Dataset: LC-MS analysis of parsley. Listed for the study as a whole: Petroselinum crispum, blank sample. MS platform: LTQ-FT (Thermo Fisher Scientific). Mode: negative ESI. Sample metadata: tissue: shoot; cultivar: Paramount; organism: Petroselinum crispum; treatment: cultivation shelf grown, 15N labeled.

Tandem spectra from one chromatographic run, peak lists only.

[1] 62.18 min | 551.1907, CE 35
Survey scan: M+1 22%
193.012 100
371.213 28
349.082 9
178.089 6
463.526 5
312.372 4
353.264 4
351.031 4
409.189 3
435.134 3
467.030 3
175.182 3
491.536 2
455.122 2

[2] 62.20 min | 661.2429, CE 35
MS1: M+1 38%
630.359 100
586.349 41
629.376 33
585.235 15
538.371 9
612.357 7
644.381 7
542.479 5
557.601 5
611.341 5
618.431 4
558.451 4
537.169 3
617.305 2

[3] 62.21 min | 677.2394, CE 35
553.222 100
645.318 32
659.380 14
601.350 5
633.296 4
525.296 4
627.354 2
641.267 2

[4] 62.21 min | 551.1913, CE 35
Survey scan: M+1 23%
192.944 100
371.263 18
533.471 14
349.278 10
532.715 8
491.308 8
509.352 6
507.374 6
178.028 5
505.168 5
201.099 3
299.012 3
488.588 3
514.474 3

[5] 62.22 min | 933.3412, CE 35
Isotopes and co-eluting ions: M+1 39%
889.282 100
809.397 9
458.474 5
785.321 5
635.619 5
857.057 5
897.084 4
757.623 4
661.290 4
819.610 3
810.320 3
831.860 3
901.543 2
845.055 2

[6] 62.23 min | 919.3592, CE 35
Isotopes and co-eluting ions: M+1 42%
876.512 100
640.316 28
891.494 26
875.507 15
546.381 15
520.680 15
706.913 14
740.670 14
737.645 13
525.151 13
870.841 13
563.310 13
300.120 12
873.914 12

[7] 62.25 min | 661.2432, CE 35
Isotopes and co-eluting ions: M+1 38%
630.303 100
629.334 51
586.418 36
585.350 15
538.272 10
612.299 8
558.325 5
611.518 5
542.339 5
644.008 4
537.155 4
634.095 3
506.249 3
618.603 3

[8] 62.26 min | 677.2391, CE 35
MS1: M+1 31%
553.297 100
645.283 29
659.347 17
521.096 7
601.317 5
525.352 4
633.389 3
644.610 3
627.230 3
649.148 2
617.558 2

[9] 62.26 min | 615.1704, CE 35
471.234 100
469.294 84
427.243 46
596.943 31
571.404 23
553.215 22
307.136 17
509.388 17
513.312 17
235.197 14
451.247 13
349.111 11
570.783 9
425.006 9

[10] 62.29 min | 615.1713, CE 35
471.176 100
469.209 97
427.295 40
571.320 25
235.109 18
513.263 17
553.333 17
451.240 17
425.154 15
509.366 12
597.282 11
570.646 8
307.283 7
325.195 7

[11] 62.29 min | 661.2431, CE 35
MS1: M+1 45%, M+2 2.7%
630.370 100
629.313 37
586.314 26
585.328 9
612.371 6
538.251 6
584.597 5
558.330 5
644.221 4
542.274 4
618.382 3
590.394 3
303.086 3
615.588 3

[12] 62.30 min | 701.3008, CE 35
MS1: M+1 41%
557.326 100
599.363 71
639.111 8
657.229 5
669.394 4
641.507 3
533.283 3
683.372 3
677.630 2
655.179 2
584.759 2
